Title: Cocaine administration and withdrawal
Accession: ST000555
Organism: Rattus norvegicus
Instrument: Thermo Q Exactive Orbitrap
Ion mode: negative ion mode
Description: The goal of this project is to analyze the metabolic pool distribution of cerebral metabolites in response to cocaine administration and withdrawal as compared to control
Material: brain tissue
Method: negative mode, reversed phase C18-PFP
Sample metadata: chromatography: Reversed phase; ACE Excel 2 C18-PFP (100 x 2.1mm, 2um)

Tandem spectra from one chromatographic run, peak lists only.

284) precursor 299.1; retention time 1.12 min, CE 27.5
166.9 100
167.9 3

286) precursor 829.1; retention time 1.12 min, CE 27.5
341.0 11
442.8 6
503.1 50
504.1 14
545.2 6
587.0 9
588.0 5
604.9 7
665.1 100
666.1 45
749.0 20
750.1 13
767.0 20
768.0 8

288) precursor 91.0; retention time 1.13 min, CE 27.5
58.9 6
70.9 9
88.9 3
90.9 100

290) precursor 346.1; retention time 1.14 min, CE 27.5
211.0 100
212.0 3

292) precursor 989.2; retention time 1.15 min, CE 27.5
323.1 23
485.2 4
502.9 7
545.2 4
586.9 11
604.9 6
665.0 45
707.3 15
749.0 14
767.0 11
827.0 100
869.4 8
911.2 9
929.1 7

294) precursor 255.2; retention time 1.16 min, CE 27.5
99.2 6
109.0 6
142.8 5
164.9 100
165.8 7
167.0 81
168.1 8
175.9 7
193.2 9
210.2 16
225.1 6
236.0 8
237.1 38
255.3 28

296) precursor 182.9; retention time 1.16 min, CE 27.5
138.9 3
165.0 100

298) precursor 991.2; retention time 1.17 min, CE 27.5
485.1 63
486.3 51
605.0 14
606.0 15
665.0 39
666.1 52
708.3 9
749.0 12
750.1 24
827.3 59
828.1 100
870.3 11
912.1 37
930.2 12

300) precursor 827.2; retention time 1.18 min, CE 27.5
340.8 5
383.2 11
443.1 6
485.1 45
503.0 58
545.2 35
587.1 10
604.9 42
647.1 13
665.0 100
707.3 6
749.1 39
767.0 10
809.2 11

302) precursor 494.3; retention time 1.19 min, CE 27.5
161.0 100
221.1 22
228.0 21
271.9 11
276.1 34
277.1 23
326.2 23
412.9 23
434.1 23
449.5 30
450.3 31
455.0 99
464.1 87
485.2 15

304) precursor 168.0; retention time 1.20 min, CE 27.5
123.9 100
148.0 70
149.0 2

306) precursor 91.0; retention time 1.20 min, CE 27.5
59.0 6
70.9 11
89.0 5
90.9 100

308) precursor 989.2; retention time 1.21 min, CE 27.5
383.1 7
485.1 47
503.0 13
545.3 5
605.1 23
647.1 5
665.0 84
707.3 8
749.1 26
767.0 8
827.0 100
869.3 9
911.1 27
929.2 9

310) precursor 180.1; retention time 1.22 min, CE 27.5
71.9 3
93.0 9
119.0 12
136.1 10
137.1 2
161.1 5
162.4 4
163.0 100
163.9 11
180.0 12

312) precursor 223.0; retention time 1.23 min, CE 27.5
205.1 35
206.0 100

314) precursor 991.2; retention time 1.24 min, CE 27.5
485.2 25
486.2 22
605.1 13
606.1 17
665.1 49
666.1 83
750.0 27
768.0 13
827.2 35
828.1 100
870.3 12
911.5 13
912.1 37
929.9 22

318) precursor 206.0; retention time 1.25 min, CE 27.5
107.9 6
144.0 3
162.0 100
177.0 9
187.9 64

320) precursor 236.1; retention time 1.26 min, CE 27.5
145.9 3
148.0 79
149.0 4
173.9 9
191.3 27
192.0 100
193.1 6
220.2 4

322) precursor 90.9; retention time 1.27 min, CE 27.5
58.9 6
70.9 11
88.9 5
91.0 100

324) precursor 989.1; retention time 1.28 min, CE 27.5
485.3 27
503.0 18
545.2 14
575.0 6
605.0 31
647.3 5
665.1 100
707.3 6
749.1 24
767.0 10
827.0 85
869.3 6
911.3 25
929.1 10

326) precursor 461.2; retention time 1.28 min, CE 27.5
387.1 14
399.1 7
413.2 4
417.2 100
418.2 17
425.2 5
431.1 5

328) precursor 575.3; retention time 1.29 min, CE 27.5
260.8 2
344.1 8
494.1 26
511.1 3
514.3 2
515.4 30
536.2 100
541.3 4
545.1 39
545.7 10
557.3 10
559.8 5

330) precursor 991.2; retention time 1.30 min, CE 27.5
503.1 13
504.1 15
604.9 17
606.0 17
665.1 43
666.1 79
749.0 15
750.1 29
768.1 16
827.2 35
828.1 100
912.2 46
930.2 12
972.1 18

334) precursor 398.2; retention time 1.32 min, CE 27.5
175.1 4
218.0 100
219.0 11

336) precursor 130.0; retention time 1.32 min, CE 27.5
130.1 100

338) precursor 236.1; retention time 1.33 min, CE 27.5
192.1 100

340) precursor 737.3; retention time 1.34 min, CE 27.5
545.2 2
575.2 8
596.3 22
617.1 11
626.0 10
656.1 100
656.8 5
665.0 2
677.3 65
698.1 83
698.8 3
707.1 88
719.1 4

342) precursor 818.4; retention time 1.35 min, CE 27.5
485.3 7
617.3 4
626.2 3
656.2 31
677.3 28
698.2 20
707.1 15
737.1 100
738.0 4
738.8 3
758.3 66
779.3 76
788.2 42

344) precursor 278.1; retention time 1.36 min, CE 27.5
100.9 7
116.0 15
158.0 6
161.0 10
188.1 100
200.0 4
218.1 13
230.1 48
260.0 13

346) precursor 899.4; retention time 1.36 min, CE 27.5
647.2 4
698.3 13
707.1 9
737.3 53
758.5 28
779.2 29
788.1 15
818.3 100
819.7 5
826.9 10
839.5 71
860.2 80
869.2 38
869.8 7

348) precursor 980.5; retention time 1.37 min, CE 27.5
665.0 5
728.4 6
779.3 8
788.2 8
809.2 5
818.3 30
827.1 8
839.3 28
860.3 27
869.3 21
899.3 100
920.4 34
941.3 67
950.1 23

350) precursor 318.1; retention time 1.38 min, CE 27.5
274.0 100
275.1 2

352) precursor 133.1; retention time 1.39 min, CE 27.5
133.2 100

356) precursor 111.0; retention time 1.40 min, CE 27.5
111.1 100

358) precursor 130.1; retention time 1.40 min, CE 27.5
130.1 100

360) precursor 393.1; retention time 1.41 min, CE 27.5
184.0 18
264.0 2
313.1 100
314.2 13

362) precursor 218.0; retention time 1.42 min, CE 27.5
88.0 100
146.1 7

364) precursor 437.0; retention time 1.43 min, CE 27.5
218.2 100

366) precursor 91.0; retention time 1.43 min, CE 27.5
59.0 5
70.9 10
88.9 3
90.9 100

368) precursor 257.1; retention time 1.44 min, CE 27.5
124.9 100

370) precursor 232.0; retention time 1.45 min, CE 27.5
79.9 4
80.9 4
151.0 7
151.9 100
153.1 11

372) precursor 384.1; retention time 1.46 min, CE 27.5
129.0 6
135.0 100
136.0 4
176.0 20
188.0 23
248.0 62
249.2 3
254.0 11
282.9 3

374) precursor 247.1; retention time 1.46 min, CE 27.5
117.9 100
127.9 49

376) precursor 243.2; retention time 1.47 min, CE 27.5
156.0 2
180.0 6
198.0 100
199.1 5
200.0 2
201.0 15

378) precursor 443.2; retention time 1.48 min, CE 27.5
326.1 81
327.2 15
339.2 10
340.2 8
355.2 12
357.2 24
381.2 41
382.2 8
383.2 7
399.1 61
400.3 17
401.2 100
402.2 23
425.1 26

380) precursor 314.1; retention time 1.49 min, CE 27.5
152.0 100

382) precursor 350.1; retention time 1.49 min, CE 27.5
128.0 21
145.0 8
155.0 11
179.1 3
197.0 13
225.1 5
240.0 47
266.0 10
272.1 83
284.0 100
305.4 4
306.1 40
316.1 4
332.2 4

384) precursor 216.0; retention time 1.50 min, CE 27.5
79.8 20
80.9 15
96.0 3
136.0 100
137.0 8
197.1 4
216.0 12

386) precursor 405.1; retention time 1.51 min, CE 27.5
152.2 25
165.0 29
182.2 26
182.9 73
221.1 40
225.0 82
289.8 47
303.2 26
341.3 32
343.5 40
360.1 73
361.4 98
362.1 100
387.3 39

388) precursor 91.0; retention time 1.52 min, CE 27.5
59.0 6
70.9 7
89.0 4
90.9 100

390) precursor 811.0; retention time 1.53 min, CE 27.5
405.1 100

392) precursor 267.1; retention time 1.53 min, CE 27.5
135.0 100
135.9 4

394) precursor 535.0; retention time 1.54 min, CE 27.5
267.1 100

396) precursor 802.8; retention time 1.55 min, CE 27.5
267.1 76
534.5 16
535.1 100

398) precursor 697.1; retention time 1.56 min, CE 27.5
429.1 100

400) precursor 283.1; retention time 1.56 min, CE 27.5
150.9 100
152.0 6

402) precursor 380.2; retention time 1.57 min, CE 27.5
146.0 3
200.0 2
263.2 5
290.1 4
308.1 100
309.1 13
362.2 18
363.2 3

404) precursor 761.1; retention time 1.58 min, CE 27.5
380.2 100

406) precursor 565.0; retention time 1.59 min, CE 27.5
282.1 100

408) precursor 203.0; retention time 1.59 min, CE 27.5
96.8 4
121.0 4
122.9 49
123.9 2
160.0 2
172.9 100
174.0 6
202.9 8

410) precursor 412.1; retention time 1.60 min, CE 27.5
128.0 8
135.0 35
283.0 100
284.0 7

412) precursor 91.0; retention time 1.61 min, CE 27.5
59.0 6
70.9 10
89.0 4
90.9 100

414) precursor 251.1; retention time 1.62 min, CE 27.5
121.0 2
134.9 100
136.0 7
161.0 5
233.0 2

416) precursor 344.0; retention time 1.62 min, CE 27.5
151.0 2
190.0 29
233.8 3
245.0 2
258.1 7
282.1 24
285.0 8
286.2 3
299.1 6
300.1 100
302.1 20
303.0 2
325.1 3
326.1 8

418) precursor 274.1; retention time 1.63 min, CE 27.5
173.0 13
230.1 100

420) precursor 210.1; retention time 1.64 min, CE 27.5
192.0 100

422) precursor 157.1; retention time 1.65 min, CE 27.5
115.0 100
157.1 36

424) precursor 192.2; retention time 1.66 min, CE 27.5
121.0 13
133.0 11
147.0 2
149.0 16
150.0 100
151.1 9
165.0 8
174.0 34
175.1 4
176.0 2
192.0 87

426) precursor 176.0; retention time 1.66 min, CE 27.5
132.0 1
145.9 1
147.2 1
148.1 6
149.1 1
157.1 1
176.0 100

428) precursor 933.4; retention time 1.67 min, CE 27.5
743.4 8
744.4 4
761.5 3
841.4 3
897.3 4
898.4 3
915.3 100
916.5 39

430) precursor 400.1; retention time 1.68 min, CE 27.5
194.0 100
195.1 3
238.0 23
356.0 61
382.1 3

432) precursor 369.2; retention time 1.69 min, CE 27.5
169.0 11
181.1 17
199.0 65
202.1 60
211.0 12
243.1 62
249.0 22
261.1 49
271.0 20
279.2 20
296.1 10
309.3 5
351.0 5
352.0 100

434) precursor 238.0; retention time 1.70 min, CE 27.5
194.0 100
195.0 3

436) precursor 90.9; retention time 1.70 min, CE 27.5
59.0 6
60.9 1
71.0 7
88.9 5
90.9 100

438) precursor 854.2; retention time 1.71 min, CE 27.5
254.2 3
272.1 14
372.0 24
501.1 58
502.2 3
581.1 16
725.1 100
726.2 6
836.2 11

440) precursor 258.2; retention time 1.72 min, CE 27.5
99.9 17
125.0 10
130.1 8
139.1 14
167.1 7
196.1 34
197.2 4
201.2 6
211.1 6
214.0 15
215.2 7
239.3 10
240.1 100
241.0 16

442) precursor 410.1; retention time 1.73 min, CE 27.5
229.2 5
273.2 8
290.0 100
349.2 5
375.2 2
392.1 18
393.1 81

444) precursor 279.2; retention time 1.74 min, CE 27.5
159.9 40
233.0 4
235.0 100
236.1 14
261.1 3

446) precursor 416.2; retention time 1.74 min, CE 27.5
125.1 100
126.1 4
158.0 5
176.1 8
206.1 3
218.0 5
223.1 4
230.0 30
290.0 28
291.1 4
373.1 29
374.2 31
375.1 4
399.1 8

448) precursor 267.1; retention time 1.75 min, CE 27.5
194.0 6
206.0 62
207.0 3
223.0 13
250.0 100
251.0 5

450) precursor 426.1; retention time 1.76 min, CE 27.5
128.8 2
134.9 100
135.9 4
158.0 13
176.0 5
218.1 8
230.0 20
231.0 2
282.9 4
290.0 52
291.0 4
347.1 2
384.1 16

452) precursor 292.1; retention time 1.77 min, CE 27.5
101.0 4
130.1 13
161.0 6
172.1 5
202.0 100
214.1 3
232.1 10
244.1 40
274.1 7

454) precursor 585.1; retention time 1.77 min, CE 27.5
202.0 16
244.2 5
292.1 100

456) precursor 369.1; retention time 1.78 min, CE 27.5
169.1 7
181.1 9
199.0 39
202.1 31
211.1 7
217.0 3
243.1 32
249.0 11
261.0 22
271.1 10
279.0 10
296.2 5
309.1 3
352.0 100

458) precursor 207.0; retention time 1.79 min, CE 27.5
109.0 2
190.1 100

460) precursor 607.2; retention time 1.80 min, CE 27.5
202.0 3
224.0 5
236.1 4
270.0 7
283.2 3
284.0 3
292.1 5
313.3 4
314.2 19
355.1 7
427.2 10
445.1 44
517.2 100

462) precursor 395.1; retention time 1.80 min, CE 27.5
135.0 5
233.0 2
315.1 100
316.1 16

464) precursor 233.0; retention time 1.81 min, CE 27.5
80.9 5
96.8 3
153.0 100
154.0 7

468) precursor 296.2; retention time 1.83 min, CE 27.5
132.9 8
150.0 100
151.0 6
164.1 14
191.1 3
206.0 12
264.1 6
278.1 4

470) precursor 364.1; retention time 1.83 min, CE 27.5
217.1 3
277.1 100
278.1 7

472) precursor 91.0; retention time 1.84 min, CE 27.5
59.0 7
71.0 10
88.9 4
90.9 100
